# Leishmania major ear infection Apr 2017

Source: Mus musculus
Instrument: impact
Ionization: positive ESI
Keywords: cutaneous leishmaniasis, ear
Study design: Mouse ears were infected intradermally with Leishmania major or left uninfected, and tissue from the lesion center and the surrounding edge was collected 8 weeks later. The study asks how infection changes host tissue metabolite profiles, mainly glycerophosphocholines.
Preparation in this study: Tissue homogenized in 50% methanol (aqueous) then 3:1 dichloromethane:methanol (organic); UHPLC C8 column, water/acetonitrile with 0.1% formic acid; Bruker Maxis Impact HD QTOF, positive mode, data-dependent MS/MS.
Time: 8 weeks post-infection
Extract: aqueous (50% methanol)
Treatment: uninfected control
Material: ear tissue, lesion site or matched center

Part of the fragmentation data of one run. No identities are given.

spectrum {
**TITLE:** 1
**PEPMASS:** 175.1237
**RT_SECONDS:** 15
88.087[3]
98.065[5]
99.055[3]
105.008[3]
112.093[7]
116.077[53]
130.103[55]
157.115[3]
158.096[9]
159.101[5]
175.124[100]
}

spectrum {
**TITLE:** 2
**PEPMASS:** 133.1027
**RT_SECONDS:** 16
86.079[4]
87.062[13]
87.086[7]
90.063[100]
91.065[10]
102.096[13]
114.075[5]
115.054[6]
}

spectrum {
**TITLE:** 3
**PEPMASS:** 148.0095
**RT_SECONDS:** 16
84.051[81]
84.088[100]
85.056[5]
102.061[5]
130.053[11]
130.093[4]
}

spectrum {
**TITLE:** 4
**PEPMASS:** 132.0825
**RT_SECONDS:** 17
87.063[13]
87.085[5]
90.062[100]
102.099[7]
114.073[6]
115.058[5]
132.083[84]
}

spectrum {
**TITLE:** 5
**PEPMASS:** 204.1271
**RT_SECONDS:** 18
84.089[5]
85.036[100]
86.038[6]
144.108[13]
145.056[5]
204.128[30]
}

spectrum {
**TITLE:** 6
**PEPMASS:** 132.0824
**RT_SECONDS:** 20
86.104[33]
87.062[14]
87.087[5]
90.062[93]
114.073[4]
132.083[100]
}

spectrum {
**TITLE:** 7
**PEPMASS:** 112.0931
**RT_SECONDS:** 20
83.068[12]
95.067[100]
112.093[15]
}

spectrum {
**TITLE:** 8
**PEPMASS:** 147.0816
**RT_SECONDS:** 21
84.051[100]
84.088[24]
130.055[20]
}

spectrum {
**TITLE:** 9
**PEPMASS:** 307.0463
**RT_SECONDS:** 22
76.030[56]
78.023[17]
80.057[25]
84.051[100]
85.047[35]
93.079[12]
98.016[12]
108.050[12]
110.076[13]
112.032[12]
112.057[23]
117.977[12]
119.058[23]
123.051[31]
125.035[12]
130.055[36]
130.102[20]
131.051[12]
135.093[12]
136.082[54]
136.934[12]
142.043[14]
144.007[17]
144.072[14]
146.019[13]
149.022[14]
151.027[12]
165.060[22]
167.026[15]
168.020[13]
172.933[13]
177.028[14]
186.026[16]
190.966[27]
231.045[27]
233.062[15]
}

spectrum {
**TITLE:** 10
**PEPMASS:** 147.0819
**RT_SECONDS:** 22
84.052[100]
84.088[23]
130.055[17]
}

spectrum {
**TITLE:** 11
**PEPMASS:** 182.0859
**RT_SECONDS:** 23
86.103[7]
91.061[100]
92.064[6]
95.054[23]
105.050[13]
107.056[9]
119.056[38]
123.050[46]
136.081[53]
147.051[9]
165.059[6]
182.088[9]
}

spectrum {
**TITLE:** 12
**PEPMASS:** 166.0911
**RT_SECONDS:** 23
79.063[7]
91.061[5]
93.077[7]
95.057[6]
103.061[45]
105.051[6]
120.086[100]
121.090[11]
}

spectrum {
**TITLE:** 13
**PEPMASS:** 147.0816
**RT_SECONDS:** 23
84.052[100]
84.088[17]
130.056[16]
}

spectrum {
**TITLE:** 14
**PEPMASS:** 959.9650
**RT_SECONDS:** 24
104.119[15]
105.123[12]
116.076[43]
158.922[22]
159.031[17]
174.903[26]
175.124[100]
185.962[33]
196.880[14]
201.934[28]
203.932[28]
212.851[21]
296.080[10]
327.905[12]
335.925[11]
353.942[10]
387.971[11]
470.884[11]
484.741[10]
490.865[17]
542.777[11]
546.642[12]
552.808[11]
562.719[12]
572.732[11]
608.797[10]
711.736[14]
714.646[12]
735.326[11]
768.050[13]
776.775[12]
808.002[42]
808.992[13]
857.687[12]
957.992[12]
959.966[100]
}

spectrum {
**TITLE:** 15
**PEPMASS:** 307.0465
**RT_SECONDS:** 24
76.028[39]
78.028[11]
84.052[100]
85.046[21]
86.050[9]
91.062[11]
95.059[16]
100.030[10]
111.095[9]
116.020[18]
120.088[18]
123.048[14]
125.007[9]
130.037[9]
130.057[20]
131.051[24]
136.082[26]
137.076[10]
139.037[13]
140.007[14]
142.051[12]
162.031[14]
162.985[12]
163.967[16]
172.959[9]
175.126[10]
176.039[10]
179.050[11]
182.087[13]
185.042[25]
185.964[9]
189.006[9]
190.963[11]
214.064[10]
243.050[23]
246.879[9]
}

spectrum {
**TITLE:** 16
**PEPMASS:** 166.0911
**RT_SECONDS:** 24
79.063[6]
91.061[6]
93.077[11]
95.055[5]
103.060[46]
105.052[4]
120.087[100]
121.089[6]
}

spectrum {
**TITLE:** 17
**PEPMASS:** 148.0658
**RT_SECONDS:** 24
84.052[100]
84.087[18]
85.054[5]
102.061[6]
130.055[11]
}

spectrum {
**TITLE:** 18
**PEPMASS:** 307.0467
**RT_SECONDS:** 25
74.985[6]
76.029[21]
80.056[7]
81.042[7]
84.052[100]
84.087[9]
85.048[15]
86.997[6]
95.058[10]
100.998[12]
107.062[11]
111.062[9]
112.031[6]
113.022[7]
119.051[10]
126.034[8]
128.989[12]
131.034[8]
131.052[10]
136.080[23]
136.942[10]
137.086[8]
142.036[9]
158.015[11]
158.923[7]
158.989[8]
165.057[7]
174.046[6]
175.126[6]
179.051[9]
190.967[9]
203.054[7]
211.064[7]
231.045[17]
236.947[11]
307.045[22]
}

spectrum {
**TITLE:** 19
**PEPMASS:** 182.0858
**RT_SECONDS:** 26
84.056[5]
91.061[100]
92.066[15]
94.058[6]
95.056[42]
96.062[4]
97.978[4]
99.077[4]
106.998[4]
109.072[7]
113.967[10]
119.057[31]
120.062[8]
123.028[7]
123.050[42]
124.049[5]
136.080[57]
137.056[5]
140.997[4]
142.046[6]
159.982[5]
165.061[9]
182.087[10]
}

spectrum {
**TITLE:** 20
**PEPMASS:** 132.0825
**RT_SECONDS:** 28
85.054[8]
86.104[100]
87.062[5]
87.105[4]
90.062[60]
132.083[45]
}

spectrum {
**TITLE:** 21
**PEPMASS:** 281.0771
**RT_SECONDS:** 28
84.051[30]
84.088[19]
86.105[20]
112.086[7]
114.979[7]
116.970[13]
120.085[8]
130.056[13]
133.040[10]
134.979[9]
137.047[8]
139.051[13]
148.009[8]
150.050[7]
150.082[7]
152.040[59]
152.061[100]
153.044[27]
154.941[12]
156.951[7]
162.008[7]
167.934[10]
168.993[8]
169.935[8]
170.044[16]
172.958[26]
186.006[8]
188.925[17]
190.967[23]
193.015[8]
203.941[14]
212.024[11]
226.961[8]
228.914[7]
242.947[8]
255.035[10]
}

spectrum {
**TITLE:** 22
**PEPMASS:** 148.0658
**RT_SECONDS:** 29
84.052[100]
84.088[16]
85.056[5]
102.062[4]
130.057[15]
}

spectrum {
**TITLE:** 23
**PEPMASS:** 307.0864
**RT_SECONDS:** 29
76.030[39]
80.057[8]
84.052[100]
84.087[5]
85.049[19]
86.104[5]
91.061[10]
95.058[9]
99.064[6]
107.065[5]
112.045[4]
113.041[7]
116.021[5]
119.054[10]
123.048[12]
124.029[5]
130.057[22]
131.049[9]
136.084[11]
140.005[4]
154.945[6]
158.019[5]
163.979[5]
174.988[5]
176.027[7]
179.054[13]
185.042[11]
190.966[11]
231.046[12]
235.027[6]
245.060[4]
}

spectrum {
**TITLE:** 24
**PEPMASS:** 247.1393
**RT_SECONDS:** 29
82.073[13]
84.050[24]
84.090[13]
85.036[14]
86.103[21]
86.999[12]
95.069[30]
104.059[17]
112.094[26]
113.040[13]
113.079[13]
116.077[23]
117.079[26]
118.072[12]
118.092[100]
118.926[13]
120.090[12]
123.995[17]
125.006[15]
126.026[22]
128.993[13]
132.083[18]
133.087[24]
134.071[16]
135.002[14]
146.048[15]
154.012[14]
159.005[20]
174.993[18]
175.126[15]
183.022[19]
186.042[14]
188.049[23]
189.099[14]
190.032[20]
247.141[19]
}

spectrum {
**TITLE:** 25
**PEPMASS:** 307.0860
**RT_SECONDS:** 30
76.029[31]
76.047[7]
80.058[6]
83.067[8]
84.052[100]
85.047[18]
95.057[5]
108.054[4]
109.080[4]
112.047[5]
116.023[7]
119.052[5]
123.050[12]
130.056[13]
131.051[7]
136.080[10]
140.015[5]
142.034[7]
144.008[5]
158.019[5]
162.027[7]
172.955[10]
177.040[8]
179.053[5]
185.043[5]
190.966[11]
199.996[6]
211.076[7]
231.048[12]
232.047[5]
243.050[6]
}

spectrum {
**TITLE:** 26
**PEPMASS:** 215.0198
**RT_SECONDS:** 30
79.028[10]
84.052[61]
84.918[10]
84.967[100]
85.055[20]
89.949[20]
102.976[10]
107.069[11]
116.059[14]
118.091[9]
119.012[22]
120.986[12]
121.996[14]
123.018[11]
126.916[10]
130.050[21]
132.043[11]
136.938[17]
140.008[43]
146.017[12]
146.969[12]
149.924[13]
150.050[11]
154.023[10]
158.016[81]
158.970[12]
160.051[10]
165.013[18]
168.000[17]
176.027[28]
178.045[10]
182.973[14]
186.012[17]
190.067[14]
190.963[19]
211.025[14]
}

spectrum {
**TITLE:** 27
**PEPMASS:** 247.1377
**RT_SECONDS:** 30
79.003[13]
81.062[9]
84.051[32]
84.074[10]
84.967[19]
85.036[56]
89.949[13]
95.067[17]
103.048[12]
108.017[9]
115.046[11]
115.090[13]
116.077[27]
117.082[27]
118.093[100]
121.997[19]
126.027[11]
134.997[10]
140.017[15]
144.035[9]
145.957[13]
146.042[19]
156.107[10]
161.999[11]
170.969[13]
172.023[9]
172.958[23]
173.989[16]
175.122[19]
186.024[13]
190.030[16]
200.021[10]
201.011[12]
221.055[11]
237.034[10]
240.859[10]
}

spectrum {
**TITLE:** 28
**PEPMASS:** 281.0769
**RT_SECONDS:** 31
84.051[20]
84.093[12]
86.068[19]
86.103[24]
110.041[28]
120.086[12]
123.062[9]
130.054[8]
135.035[33]
136.937[13]
136.997[9]
137.050[8]
139.058[9]
149.034[8]
151.071[8]
152.039[47]
152.061[100]
153.044[42]
153.985[7]
154.951[13]
155.050[12]
169.951[8]
172.033[7]
172.956[15]
177.055[10]
181.987[9]
188.925[8]
190.965[14]
202.954[16]
209.022[8]
214.946[8]
216.127[12]
221.026[17]
252.968[8]
253.953[13]
263.910[10]
}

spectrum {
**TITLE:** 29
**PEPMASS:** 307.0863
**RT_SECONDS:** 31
76.030[24]
80.058[10]
81.051[4]
83.069[5]
84.052[100]
84.087[4]
85.048[15]
91.061[6]
113.041[5]
114.046[6]
118.925[6]
123.053[8]
130.056[21]
131.051[8]
132.000[6]
136.079[8]
136.938[6]
140.013[6]
142.039[8]
153.068[4]
154.946[5]
156.068[6]
159.024[5]
162.028[14]
172.958[12]
177.038[9]
179.050[7]
185.046[11]
190.968[6]
199.997[6]
231.050[13]
233.060[5]
243.048[5]
263.909[6]
}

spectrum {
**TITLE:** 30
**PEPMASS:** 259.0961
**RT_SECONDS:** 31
84.052[100]
84.087[6]
84.966[5]
85.055[4]
86.103[41]
98.991[5]
125.004[5]
130.055[40]
132.106[9]
158.016[9]
}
